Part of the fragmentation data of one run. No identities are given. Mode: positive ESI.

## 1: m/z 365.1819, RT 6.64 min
[71.047,9], [79.055,7], [107.086,21], [135.080,100], [151.075,43], [173.095,14], [175.112,9], [177.096,7], [221.116,7], [229.127,10], [239.109,11], [265.165,11], [269.164,7], [295.162,8]

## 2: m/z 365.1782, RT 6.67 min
[71.048,8], [93.071,9], [107.087,11], [121.098,10], [123.079,9], [135.082,100], [136.080,11], [151.074,33], [173.097,8], [175.111,35], [177.091,9], [239.106,8], [241.122,12], [311.164,11]

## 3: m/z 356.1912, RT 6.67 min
[97.065,8], [109.065,63], [151.075,23], [181.014,7], [191.071,21], [204.091,8], [217.124,25], [245.117,100], [246.127,18], [263.130,65], [264.132,14], [267.136,7], [293.109,9], [311.208,7]

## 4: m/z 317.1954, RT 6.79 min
[93.070,12], [99.081,7], [105.066,12], [119.086,100], [121.099,10], [135.079,15], [145.098,11], [147.133,11], [149.089,10], [157.100,13], [159.118,13], [161.093,7], [169.101,16], [195.121,13]

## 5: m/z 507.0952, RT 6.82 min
[249.082,3], [331.079,100], [332.091,16], [333.090,11], [419.211,3], [507.095,4]

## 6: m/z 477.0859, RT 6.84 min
[163.041,11], [301.070,100], [302.081,14]

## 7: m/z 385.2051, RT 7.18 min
[119.084,11], [123.079,12], [135.079,17], [139.077,11], [147.119,12], [173.095,14], [175.111,100], [176.115,15], [191.108,28], [199.112,17], [201.117,15], [215.110,12], [229.151,16], [313.173,17]

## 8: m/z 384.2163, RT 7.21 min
[107.084,15], [135.078,27], [149.094,19], [175.112,100], [176.113,16], [177.124,17], [191.106,44], [227.105,16], [271.169,17], [285.185,13], [289.216,15], [295.161,17], [313.184,17], [331.183,14]

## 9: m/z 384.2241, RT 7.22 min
[119.084,12], [127.077,12], [133.101,14], [135.079,32], [145.102,12], [151.075,13], [173.097,16], [175.114,100], [176.113,21], [191.106,24], [243.123,11], [289.179,17], [295.168,11], [313.192,22]

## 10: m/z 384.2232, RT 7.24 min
[119.084,14], [121.099,20], [127.074,16], [133.104,15], [135.080,21], [157.097,23], [173.098,15], [175.112,100], [176.119,16], [191.106,30], [259.132,14], [285.182,16], [313.177,25], [331.178,17]

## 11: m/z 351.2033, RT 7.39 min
[71.052,10], [119.086,15], [121.106,11], [135.080,11], [137.101,12], [149.094,15], [153.090,9], [159.115,10], [175.112,100], [176.119,12], [191.106,12], [198.158,9], [199.111,12], [287.195,10]

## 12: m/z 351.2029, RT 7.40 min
[95.085,10], [107.081,17], [119.088,31], [121.101,10], [125.095,7], [131.085,13], [135.118,8], [149.098,10], [151.080,13], [161.092,10], [175.112,100], [176.116,13], [269.188,7], [297.193,7]

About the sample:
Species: Eremophila miniata
MS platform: micrOTOF-Q II
Sample: phylogenetic clade: h10; setting: eremean; material: leaf extract
Data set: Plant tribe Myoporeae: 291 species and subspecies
